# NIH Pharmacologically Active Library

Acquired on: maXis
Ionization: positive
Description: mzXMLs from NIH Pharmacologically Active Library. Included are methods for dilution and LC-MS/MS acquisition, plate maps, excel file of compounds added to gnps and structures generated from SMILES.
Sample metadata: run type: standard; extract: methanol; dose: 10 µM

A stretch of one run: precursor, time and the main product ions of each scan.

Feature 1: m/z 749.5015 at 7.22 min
-----
186.126, 140;
216.932, 199;
231.149, 144;
242.091, 195;
252.045, 157;
266.887, 195;
301.749, 148;
321.863, 153;
329.199, 144;
400.250, 123;
419.245, 165;
455.971, 182;
457.941, 119;
496.552, 161;
506.415, 144;
574.051, 119;
602.023, 169;
612.391, 191;
648.422, 148;
649.284, 153;
658.557, 127;
670.970, 186;
685.452, 191;
690.777, 119;
703.135, 178;
703.478, 140;
706.136, 123;
707.612, 119;
709.403, 131;
711.334, 161;
711.390, 144;
733.345, 144;
746.408, 127;
746.495, 212;
747.485, 161;
749.492, 1000
-----

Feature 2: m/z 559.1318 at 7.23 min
-----
119.086, 205;
126.948, 271;
157.092, 301;
167.180, 265;
182.092, 223;
186.890, 229;
195.053, 271;
208.966, 235;
223.061, 235;
263.206, 301;
263.277, 343;
266.182, 181;
268.000, 217;
269.099, 217;
274.006, 265;
288.856, 295;
306.006, 253;
310.300, 211;
312.323, 265;
333.169, 247;
341.198, 193;
346.776, 253;
357.070, 235;
391.188, 193;
411.768, 253;
414.758, 193;
429.483, 193;
433.257, 277;
439.364, 229;
464.314, 193;
531.308, 223;
535.615, 229;
541.342, 187;
543.354, 229;
557.413, 247;
559.129, 1000
-----

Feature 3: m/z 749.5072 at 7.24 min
-----
107.966, 144;
114.151, 209;
133.091, 228;
136.072, 153;
170.989, 219;
177.091, 251;
184.890, 200;
195.843, 130;
197.124, 251;
236.182, 149;
276.188, 191;
288.186, 172;
317.933, 153;
319.098, 177;
341.894, 186;
343.836, 191;
415.131, 228;
431.204, 144;
472.100, 181;
479.659, 181;
519.288, 135;
525.279, 126;
537.469, 181;
579.300, 205;
586.667, 186;
605.403, 219;
642.042, 256;
669.579, 214;
699.562, 260;
704.527, 167;
711.375, 153;
711.462, 135;
722.499, 191;
746.953, 172;
747.165, 242;
749.513, 1000
-----

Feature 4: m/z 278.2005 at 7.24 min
-----
104.055, 300;
107.085, 265;
111.070, 1000;
121.027, 294;
122.067, 288;
132.082, 194;
137.088, 200;
148.895, 241;
149.018, 265;
149.089, 200;
151.098, 253;
151.954, 194;
156.888, 171;
172.108, 200;
178.953, 265;
196.116, 241;
209.118, 206;
212.012, 212;
230.892, 177;
233.857, 235;
235.121, 82;
239.078, 247;
244.105, 206;
245.110, 171;
254.074, 159;
259.054, 282;
263.125, 188;
263.161, 218;
276.184, 276;
278.204, 135
-----

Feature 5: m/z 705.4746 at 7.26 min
-----
107.962, 146;
129.991, 155;
130.018, 172;
132.988, 155;
137.847, 266;
162.910, 129;
175.949, 206;
184.888, 240;
187.062, 150;
215.075, 155;
226.945, 172;
233.166, 193;
259.121, 146;
262.148, 137;
272.200, 172;
285.063, 185;
329.843, 163;
347.188, 163;
360.871, 142;
379.247, 185;
414.746, 150;
496.269, 202;
498.684, 180;
541.268, 193;
582.336, 185;
609.322, 172;
660.464, 133;
662.517, 180;
663.552, 142;
666.575, 129;
687.126, 150;
690.422, 185;
700.126, 219;
702.397, 176;
702.471, 142;
705.479, 1000
-----

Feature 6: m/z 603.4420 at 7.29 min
-----
135.047, 227;
151.152, 214;
159.117, 416;
164.987, 221;
199.147, 273;
211.083, 299;
219.142, 377;
228.961, 292;
291.110, 214;
292.153, 234;
293.164, 214;
298.230, 240;
300.271, 214;
319.052, 253;
335.119, 344;
346.780, 240;
353.072, 227;
375.200, 247;
383.254, 227;
390.425, 221;
451.351, 331;
483.367, 227;
492.816, 286;
519.384, 208;
523.360, 247;
546.704, 201;
561.353, 221;
562.258, 279;
565.482, 208;
574.882, 292;
578.261, 234;
583.047, 416;
585.587, 240;
600.506, 273;
601.506, 260;
603.438, 1000
-----

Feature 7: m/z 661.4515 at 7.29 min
-----
173.127, 170;
191.082, 128;
218.089, 145;
250.181, 111;
313.203, 86;
313.252, 109;
320.861, 131;
327.072, 103;
344.988, 109;
401.231, 159;
407.796, 95;
409.240, 114;
439.129, 117;
440.198, 100;
459.762, 103;
465.267, 148;
476.296, 123;
495.271, 97;
496.255, 109;
505.337, 156;
515.201, 86;
519.320, 95;
545.369, 95;
551.306, 100;
579.353, 139;
602.312, 86;
607.378, 161;
608.674, 120;
619.484, 97;
623.426, 111;
638.180, 145;
641.417, 125;
642.411, 100;
654.132, 89;
658.782, 111;
661.452, 1000
-----

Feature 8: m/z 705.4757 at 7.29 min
-----
147.101, 361;
155.964, 252;
158.956, 252;
184.891, 395;
187.937, 513;
198.964, 370;
233.178, 235;
273.186, 244;
277.917, 395;
324.110, 260;
324.873, 302;
332.189, 260;
340.243, 328;
366.980, 286;
399.145, 336;
419.127, 286;
428.143, 252;
429.087, 269;
435.011, 286;
435.244, 227;
436.286, 370;
443.185, 361;
503.268, 235;
509.300, 344;
584.403, 235;
585.457, 227;
620.223, 286;
661.436, 412;
670.471, 244;
685.583, 302;
686.438, 227;
702.400, 328;
703.157, 252;
703.453, 336;
703.510, 286;
705.466, 1000
-----

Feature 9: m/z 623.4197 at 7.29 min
-----
107.973, 400;
135.110, 291;
150.092, 509;
173.104, 446;
181.035, 327;
196.995, 327;
199.245, 291;
226.963, 291;
227.125, 436;
251.114, 327;
265.176, 364;
275.119, 291;
287.710, 300;
321.175, 436;
334.180, 373;
340.353, 382;
351.134, 400;
406.214, 527;
423.273, 391;
425.421, 364;
436.145, 327;
450.531, 446;
454.681, 473;
465.207, 309;
481.304, 373;
501.550, 382;
545.341, 345;
556.295, 309;
565.463, 336;
588.993, 427;
620.733, 354;
620.902, 318;
621.234, 309;
621.421, 1000;
621.482, 845;
623.414, 364
-----

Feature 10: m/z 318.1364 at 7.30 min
-----
52.907, 205;
59.987, 186;
68.982, 241;
105.070, 64;
114.013, 591;
115.979, 86;
116.009, 195;
120.080, 414;
122.106, 168;
133.080, 127;
133.106, 218;
138.085, 218;
141.022, 1000;
142.028, 114;
143.019, 318;
150.121, 132;
156.967, 200;
161.092, 182;
175.034, 173;
178.120, 327;
187.165, 186;
188.117, 168;
215.101, 114;
216.183, 105;
219.198, 164;
235.152, 118;
247.156, 195;
258.129, 164;
270.099, 164;
273.140, 141;
274.141, 259;
275.137, 177;
289.154, 186;
300.240, 214;
313.196, 159
-----

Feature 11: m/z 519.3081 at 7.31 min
-----
62.934, 207;
97.103, 246;
110.103, 257;
117.053, 229;
123.122, 184;
124.118, 246;
133.105, 196;
145.020, 207;
165.122, 196;
184.893, 212;
203.178, 240;
229.199, 201;
232.095, 190;
243.133, 246;
244.136, 285;
250.250, 224;
255.078, 291;
334.173, 218;
335.138, 190;
347.251, 212;
383.710, 207;
385.228, 229;
417.251, 218;
422.242, 190;
422.483, 224;
440.207, 246;
468.561, 307;
471.244, 218;
474.382, 201;
475.367, 190;
479.341, 190;
515.395, 229;
516.281, 246;
516.398, 240;
517.361, 224;
519.305, 1000
-----

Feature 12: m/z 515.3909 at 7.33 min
-----
95.088, 132;
126.090, 115;
165.161, 132;
171.972, 109;
194.170, 135;
239.244, 141;
242.162, 151;
257.250, 184;
258.187, 99;
260.109, 115;
262.080, 122;
273.150, 122;
299.678, 95;
300.061, 89;
303.276, 99;
319.127, 141;
320.223, 112;
359.190, 105;
375.670, 99;
400.116, 138;
420.322, 109;
426.350, 125;
428.098, 122;
429.281, 118;
430.321, 164;
437.306, 138;
471.353, 92;
471.387, 89;
479.882, 138;
487.287, 118;
496.176, 118;
500.347, 109;
505.794, 112;
513.332, 86;
513.400, 155;
515.388, 1000
-----

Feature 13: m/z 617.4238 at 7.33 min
-----
175.121, 252;
228.203, 165;
236.173, 223;
255.151, 199;
262.171, 165;
273.262, 160;
277.115, 214;
278.189, 189;
282.221, 184;
292.112, 170;
298.223, 170;
299.210, 194;
301.210, 204;
304.209, 199;
343.205, 228;
345.147, 248;
392.268, 194;
393.256, 267;
416.259, 146;
417.255, 165;
445.295, 146;
445.337, 160;
459.054, 151;
489.781, 223;
529.017, 184;
532.355, 184;
541.074, 209;
573.442, 175;
577.443, 155;
596.649, 214;
599.506, 219;
602.854, 189;
606.476, 296;
611.741, 189;
615.444, 155;
617.429, 1000
-----

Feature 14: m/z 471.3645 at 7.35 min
-----
91.069, 63;
116.969, 63;
138.909, 63;
146.966, 81;
147.119, 83;
172.001, 63;
184.893, 81;
202.781, 74;
209.015, 70;
225.063, 81;
228.934, 65;
230.086, 102;
242.841, 63;
249.870, 83;
249.945, 86;
250.064, 569;
264.173, 76;
270.175, 92;
282.900, 63;
301.691, 81;
305.331, 70;
306.127, 400;
307.121, 63;
340.214, 69;
345.210, 65;
345.780, 62;
362.189, 574;
362.243, 67;
363.184, 127;
365.316, 65;
388.034, 62;
418.237, 69;
428.238, 86;
454.320, 77;
468.441, 70;
471.363, 1000
-----

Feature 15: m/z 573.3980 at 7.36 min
-----
95.088, 88;
107.969, 77;
160.115, 73;
172.074, 103;
184.882, 77;
205.174, 94;
206.199, 86;
211.095, 97;
235.122, 77;
255.161, 97;
274.312, 109;
283.225, 73;
284.207, 101;
301.736, 75;
306.125, 86;
310.314, 79;
312.161, 92;
327.141, 73;
379.267, 97;
411.135, 101;
418.264, 94;
465.911, 94;
469.548, 101;
472.018, 84;
487.344, 101;
497.258, 75;
498.300, 90;
503.286, 86;
527.384, 84;
529.360, 90;
544.180, 75;
570.335, 84;
570.386, 75;
571.369, 82;
571.889, 88;
573.393, 1000
-----

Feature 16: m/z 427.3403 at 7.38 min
-----
109.105, 122;
140.958, 137;
147.118, 119;
159.987, 92;
162.907, 62;
176.070, 143;
197.119, 104;
210.878, 125;
214.145, 119;
226.960, 98;
236.105, 119;
246.218, 92;
249.939, 101;
250.134, 113;
250.868, 86;
263.268, 95;
283.875, 134;
296.209, 77;
302.057, 107;
319.284, 83;
324.221, 107;
343.191, 92;
366.843, 131;
366.877, 95;
368.159, 92;
385.255, 110;
388.297, 116;
404.191, 110;
425.295, 107;
425.377, 101;
427.338, 1000
-----

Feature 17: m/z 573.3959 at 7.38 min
-----
133.958, 265;
156.071, 292;
184.891, 245;
187.948, 305;
190.137, 172;
208.983, 212;
225.882, 232;
270.289, 219;
286.298, 119;
293.171, 225;
301.273, 106;
312.893, 185;
319.202, 212;
331.182, 331;
332.287, 278;
348.157, 212;
353.207, 185;
399.817, 159;
447.255, 219;
462.215, 265;
473.750, 219;
480.776, 199;
483.372, 225;
491.413, 166;
496.274, 106;
497.272, 225;
497.303, 172;
516.471, 205;
519.488, 351;
527.398, 159;
570.477, 305;
570.838, 99;
571.333, 391;
571.380, 159;
571.804, 192;
573.399, 1000
-----

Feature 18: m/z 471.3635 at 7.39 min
-----
84.070, 188;
114.950, 261;
123.080, 196;
129.996, 457;
160.912, 377;
162.910, 442;
169.971, 203;
173.156, 275;
174.035, 239;
211.101, 188;
250.065, 333;
254.097, 239;
254.827, 232;
292.075, 196;
305.098, 290;
306.118, 312;
307.139, 225;
349.201, 232;
351.305, 239;
355.192, 254;
362.186, 427;
374.187, 348;
381.110, 203;
392.162, 188;
398.914, 297;
411.720, 261;
418.256, 261;
421.241, 391;
426.301, 297;
432.487, 261;
433.245, 181;
469.285, 326;
469.359, 261;
471.365, 1000
-----

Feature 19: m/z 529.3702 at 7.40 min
-----
58.937, 123;
89.003, 127;
137.095, 102;
143.014, 120;
149.092, 114;
196.103, 102;
215.183, 111;
247.212, 167;
257.816, 102;
276.115, 136;
277.251, 117;
282.177, 123;
282.903, 105;
313.129, 93;
313.242, 133;
316.126, 96;
318.200, 114;
342.152, 133;
422.079, 108;
455.144, 96;
469.324, 194;
473.230, 123;
481.173, 114;
482.401, 96;
483.394, 114;
490.205, 105;
491.318, 108;
495.436, 123;
509.705, 96;
509.799, 105;
517.300, 139;
520.841, 136;
525.439, 167;
527.416, 105;
527.818, 139;
529.369, 1000
-----

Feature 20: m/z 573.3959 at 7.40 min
-----
107.967, 666;
111.120, 648;
116.069, 926;
135.115, 741;
164.019, 759;
164.070, 777;
176.144, 685;
182.087, 722;
187.157, 389;
188.084, 463;
223.070, 741;
227.173, 852;
247.171, 870;
255.164, 833;
275.233, 611;
292.153, 518;
327.152, 500;
346.780, 630;
357.269, 833;
358.305, 796;
364.149, 907;
371.159, 666;
373.252, 481;
376.910, 352;
391.260, 666;
447.289, 648;
503.406, 481;
534.318, 666;
547.342, 574;
570.315, 389;
570.387, 796;
570.539, 407;
571.457, 592;
571.497, 1000
-----

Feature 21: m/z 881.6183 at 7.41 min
-----
158.959, 163;
165.112, 163;
186.127, 228;
214.180, 144;
226.954, 188;
287.032, 218;
299.810, 213;
301.207, 163;
339.286, 153;
368.786, 153;
381.052, 144;
402.860, 129;
404.259, 183;
411.995, 198;
416.780, 149;
444.154, 183;
451.250, 173;
489.835, 158;
512.837, 178;
517.906, 168;
564.290, 149;
570.253, 178;
615.859, 168;
657.583, 163;
679.437, 139;
686.464, 188;
739.109, 153;
778.819, 168;
810.659, 158;
835.497, 139;
840.666, 153;
878.830, 158;
879.514, 158;
879.786, 218;
880.057, 139;
881.611, 1000
-----

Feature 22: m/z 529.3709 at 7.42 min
-----
119.088, 286;
137.137, 245;
169.100, 252;
169.997, 299;
176.948, 299;
184.902, 299;
190.898, 218;
197.119, 238;
209.986, 231;
219.116, 272;
228.946, 306;
229.947, 326;
232.086, 245;
275.200, 231;
289.276, 224;
318.193, 211;
343.135, 245;
344.183, 218;
350.176, 361;
350.284, 224;
357.156, 245;
393.009, 245;
426.317, 224;
426.395, 238;
439.354, 231;
484.506, 265;
485.374, 197;
487.322, 197;
492.322, 313;
505.149, 211;
527.288, 340;
527.343, 190;
527.526, 265;
529.378, 1000
-----

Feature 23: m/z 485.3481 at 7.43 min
-----
107.969, 140;
117.090, 85;
129.993, 88;
135.043, 55;
141.093, 149;
154.830, 88;
173.086, 125;
174.127, 79;
174.995, 115;
184.891, 143;
191.187, 122;
231.192, 179;
243.213, 100;
267.209, 109;
284.227, 122;
299.162, 164;
304.921, 103;
322.303, 97;
326.026, 73;
356.108, 103;
370.082, 140;
373.706, 125;
399.224, 103;
401.295, 88;
411.320, 167;
420.669, 125;
430.688, 73;
435.373, 70;
441.131, 103;
441.344, 112;
467.205, 97;
468.350, 91;
483.262, 70;
483.332, 91;
483.367, 97;
485.346, 1000
-----

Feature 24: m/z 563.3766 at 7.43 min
-----
79.911, 215;
158.097, 278;
158.974, 178;
211.144, 173;
211.981, 230;
216.894, 120;
238.122, 152;
239.124, 262;
244.139, 162;
248.886, 126;
252.877, 293;
286.857, 131;
300.285, 115;
301.141, 230;
322.789, 131;
346.102, 251;
358.761, 120;
363.242, 131;
383.242, 162;
404.295, 157;
414.706, 152;
435.472, 199;
440.400, 178;
460.292, 204;
504.269, 126;
519.308, 183;
520.317, 167;
521.377, 298;
524.340, 178;
560.367, 183;
560.820, 204;
561.070, 167;
561.344, 230;
561.392, 450;
561.428, 178;
563.374, 1000
-----

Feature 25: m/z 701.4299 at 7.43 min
-----
126.091, 378;
129.987, 284;
144.070, 270;
166.067, 331;
168.053, 203;
173.146, 257;
181.950, 284;
219.201, 243;
226.945, 764;
237.082, 257;
244.229, 392;
268.988, 318;
283.285, 230;
296.281, 203;
312.260, 297;
316.133, 318;
338.067, 270;
359.875, 230;
362.158, 453;
412.249, 243;
412.831, 189;
417.186, 223;
441.453, 338;
485.365, 203;
503.308, 196;
533.742, 304;
535.210, 216;
642.431, 196;
663.450, 270;
685.922, 250;
698.389, 297;
699.410, 628;
699.443, 196;
699.499, 385;
699.699, 209;
701.434, 1000
-----

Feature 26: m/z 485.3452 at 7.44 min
-----
135.122, 109;
163.108, 178;
184.894, 221;
184.920, 151;
195.076, 143;
197.018, 81;
210.199, 66;
219.140, 190;
242.063, 163;
246.177, 147;
248.265, 151;
263.116, 159;
272.246, 128;
287.130, 50;
311.827, 109;
325.818, 171;
362.787, 132;
367.449, 112;
371.228, 93;
390.201, 89;
408.170, 151;
434.157, 101;
468.350, 256;
481.261, 62;
483.451, 124;
483.740, 105;
485.348, 1000
-----

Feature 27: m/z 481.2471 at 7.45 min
-----
111.041, 291;
133.102, 655;
133.981, 782;
155.095, 255;
173.914, 545;
224.117, 455;
225.129, 673;
232.168, 528;
271.167, 655;
287.110, 364;
303.810, 836;
306.226, 618;
335.233, 818;
360.262, 636;
377.246, 564;
378.217, 673;
390.783, 473;
394.356, 564;
403.799, 1000;
408.279, 709;
413.264, 691;
425.184, 528;
426.177, 618;
426.395, 618;
427.049, 564;
429.269, 182;
430.069, 436;
439.335, 691;
465.151, 346;
468.260, 636;
478.314, 473;
479.455, 455
-----

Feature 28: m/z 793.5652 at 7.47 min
-----
98.982, 166;
129.982, 166;
135.117, 170;
145.983, 192;
157.032, 136;
175.037, 153;
185.877, 140;
209.070, 162;
226.957, 264;
233.081, 243;
245.753, 226;
252.883, 170;
278.694, 255;
294.898, 153;
315.157, 145;
317.125, 183;
323.082, 136;
377.327, 149;
404.423, 187;
404.747, 145;
408.114, 145;
427.987, 170;
445.396, 136;
465.305, 136;
467.347, 149;
477.365, 136;
490.808, 166;
516.150, 166;
627.067, 140;
670.450, 217;
675.484, 140;
707.454, 166;
724.501, 153;
743.698, 183;
750.417, 174;
793.561, 1000
-----

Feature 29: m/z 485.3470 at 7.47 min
-----
107.085, 190;
158.104, 117;
184.893, 395;
192.162, 249;
213.101, 171;
225.900, 200;
228.164, 224;
240.129, 156;
247.178, 171;
252.140, 176;
270.103, 190;
270.165, 176;
275.167, 73;
301.162, 171;
310.188, 283;
321.118, 137;
327.325, 161;
338.180, 68;
339.103, 181;
347.232, 200;
348.234, 156;
355.237, 141;
357.232, 288;
364.293, 171;
377.180, 176;
397.227, 171;
419.453, 68;
423.367, 171;
454.163, 107;
465.271, 151;
469.315, 73;
469.466, 83;
482.340, 112;
483.279, 166;
485.349, 1000
-----

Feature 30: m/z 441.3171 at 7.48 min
-----
113.057, 153;
132.992, 101;
142.938, 104;
149.131, 143;
179.017, 162;
184.845, 127;
185.882, 146;
188.079, 153;
190.002, 75;
219.084, 97;
222.075, 68;
226.124, 91;
229.190, 88;
242.187, 97;
250.158, 159;
255.714, 75;
255.928, 45;
259.189, 117;
260.035, 84;
282.124, 133;
288.866, 78;
298.219, 117;
303.075, 114;
348.101, 101;
352.224, 127;
369.780, 75;
397.227, 84;
397.258, 110;
408.323, 120;
415.265, 107;
425.397, 120;
438.393, 94;
439.231, 68;
441.318, 1000
-----

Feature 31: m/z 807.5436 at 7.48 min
-----
139.071, 185;
158.966, 185;
184.109, 121;
202.180, 125;
219.098, 157;
233.166, 145;
258.088, 141;
263.203, 169;
266.955, 141;
273.170, 133;
295.866, 165;
313.206, 129;
329.189, 145;
341.257, 137;
356.912, 129;
364.882, 234;
385.224, 161;
402.732, 125;
428.312, 133;
456.852, 125;
457.797, 113;
461.950, 157;
476.357, 129;
496.349, 226;
580.446, 125;
631.061, 117;
697.679, 137;
722.488, 169;
729.438, 226;
762.542, 157;
764.522, 113;
783.347, 153;
785.454, 129;
803.518, 113;
803.602, 121;
807.541, 1000
-----

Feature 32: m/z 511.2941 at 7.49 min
-----
106.873, 163;
123.111, 159;
149.126, 133;
155.964, 148;
161.141, 244;
177.170, 156;
185.031, 144;
229.157, 193;
233.154, 141;
237.124, 211;
249.039, 130;
253.947, 159;
267.157, 137;
269.138, 182;
271.173, 137;
275.111, 607;
284.727, 170;
293.137, 170;
307.177, 148;
330.273, 170;
341.290, 119;
345.147, 144;
371.159, 133;
411.263, 122;
434.243, 115;
463.336, 115;
468.324, 182;
481.274, 182;
482.290, 122;
496.344, 115;
508.343, 122;
508.387, 122;
509.389, 107;
511.295, 1000
-----

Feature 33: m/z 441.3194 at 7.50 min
-----
140.141, 171;
149.138, 202;
178.163, 259;
202.104, 238;
217.927, 187;
228.889, 306;
242.106, 244;
250.130, 207;
259.102, 233;
260.237, 228;
283.258, 192;
296.235, 145;
323.988, 52;
330.179, 166;
351.167, 244;
385.833, 171;
395.312, 155;
398.306, 109;
401.219, 47;
401.833, 155;
410.678, 259;
424.326, 155;
426.316, 140;
438.234, 155;
438.338, 187;
439.072, 238;
439.334, 124;
441.321, 1000
-----

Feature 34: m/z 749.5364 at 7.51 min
-----
97.103, 200;
117.092, 195;
131.066, 219;
132.987, 185;
184.885, 190;
260.118, 185;
261.114, 171;
311.047, 210;
326.802, 181;
337.089, 176;
342.199, 195;
349.178, 224;
381.296, 215;
385.248, 205;
387.226, 224;
387.316, 185;
418.296, 190;
419.909, 185;
436.199, 171;
438.230, 254;
537.316, 181;
551.119, 181;
624.268, 181;
664.161, 273;
666.035, 181;
683.411, 224;
686.108, 205;
710.397, 273;
711.395, 181;
711.972, 181;
738.988, 195;
745.528, 190;
746.588, 215;
747.567, 273;
748.008, 176;
749.531, 1000
-----

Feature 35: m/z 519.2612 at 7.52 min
-----
155.090, 67;
183.138, 63;
195.072, 50;
248.045, 54;
250.987, 57;
251.134, 90;
252.133, 63;
254.868, 68;
255.154, 46;
284.149, 44;
291.218, 65;
308.109, 84;
310.111, 48;
355.750, 48;
357.404, 48;
370.672, 51;
375.438, 59;
380.212, 64;
381.401, 52;
410.134, 47;
443.407, 48;
447.166, 51;
451.850, 46;
463.306, 48;
466.074, 46;
479.251, 55;
479.325, 51;
480.275, 73;
480.339, 51;
489.222, 65;
498.594, 65;
516.373, 60;
516.443, 48;
517.374, 57;
517.459, 46;
519.260, 1000
-----

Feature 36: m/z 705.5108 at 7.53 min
-----
122.097, 111;
168.944, 98;
173.117, 138;
184.888, 121;
250.130, 121;
258.058, 91;
258.820, 111;
262.148, 148;
272.982, 141;
311.128, 128;
321.877, 104;
392.212, 148;
439.251, 185;
467.802, 165;
476.404, 121;
487.335, 148;
519.265, 168;
520.265, 121;
525.287, 98;
531.395, 121;
542.352, 104;
590.113, 101;
604.678, 104;
617.469, 125;
620.222, 121;
633.342, 98;
661.548, 91;
663.449, 115;
665.270, 128;
676.927, 98;
690.385, 158;
696.028, 104;
701.418, 115;
701.467, 111;
703.514, 121;
705.509, 1000
-----

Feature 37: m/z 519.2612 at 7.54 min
-----
107.085, 54;
108.939, 43;
155.999, 61;
161.144, 60;
244.201, 40;
251.048, 43;
251.145, 48;
252.143, 37;
289.099, 37;
307.109, 38;
320.828, 44;
345.153, 39;
351.156, 35;
361.150, 41;
362.161, 47;
363.160, 39;
364.175, 38;
392.480, 38;
399.224, 49;
401.205, 46;
401.254, 47;
402.232, 36;
405.299, 36;
456.435, 34;
458.296, 35;
477.686, 45;
479.268, 292;
479.371, 64;
480.269, 130;
492.723, 40;
502.401, 36;
503.228, 56;
503.247, 41;
516.421, 48;
517.463, 39;
519.261, 1000
-----

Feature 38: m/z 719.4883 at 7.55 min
-----
103.048, 156;
107.089, 168;
112.089, 229;
121.090, 164;
205.086, 168;
227.206, 160;
251.044, 152;
252.876, 176;
261.118, 160;
276.115, 168;
387.920, 201;
403.195, 180;
416.255, 201;
432.321, 160;
456.186, 217;
461.299, 172;
497.293, 172;
500.325, 180;
510.338, 160;
519.253, 414;
520.260, 164;
545.759, 176;
554.376, 168;
598.147, 193;
607.304, 168;
618.405, 221;
661.330, 164;
671.336, 188;
673.013, 172;
699.067, 176;
705.481, 238;
706.469, 184;
713.124, 172;
717.393, 373;
717.793, 172;
719.490, 1000
-----

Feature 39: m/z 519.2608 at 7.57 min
-----
105.084, 61;
115.027, 45;
164.057, 44;
184.896, 42;
213.129, 43;
220.184, 49;
226.091, 53;
250.187, 47;
251.042, 49;
251.129, 40;
269.178, 62;
277.191, 54;
285.301, 41;
286.341, 47;
289.089, 45;
294.119, 48;
307.107, 46;
333.696, 59;
339.201, 40;
363.165, 76;
393.325, 43;
399.236, 46;
401.223, 42;
402.204, 45;
407.438, 44;
410.223, 50;
430.337, 53;
433.149, 52;
479.265, 474;
480.273, 186;
492.361, 48;
497.338, 45;
516.417, 44;
516.846, 47;
517.439, 43;
519.258, 1000
-----

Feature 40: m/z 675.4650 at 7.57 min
-----
107.964, 83;
117.102, 88;
131.076, 90;
174.129, 90;
184.890, 203;
186.882, 102;
191.049, 79;
226.951, 79;
227.164, 79;
296.815, 90;
331.055, 111;
338.346, 97;
378.073, 95;
382.307, 83;
392.764, 83;
400.239, 104;
405.841, 81;
411.227, 88;
453.290, 81;
455.186, 122;
476.135, 90;
479.297, 102;
493.170, 79;
496.344, 81;
497.267, 95;
521.358, 118;
535.187, 99;
547.230, 88;
565.387, 118;
576.329, 81;
613.303, 83;
629.461, 85;
655.145, 79;
668.133, 81;
673.938, 134;
675.468, 1000
-----
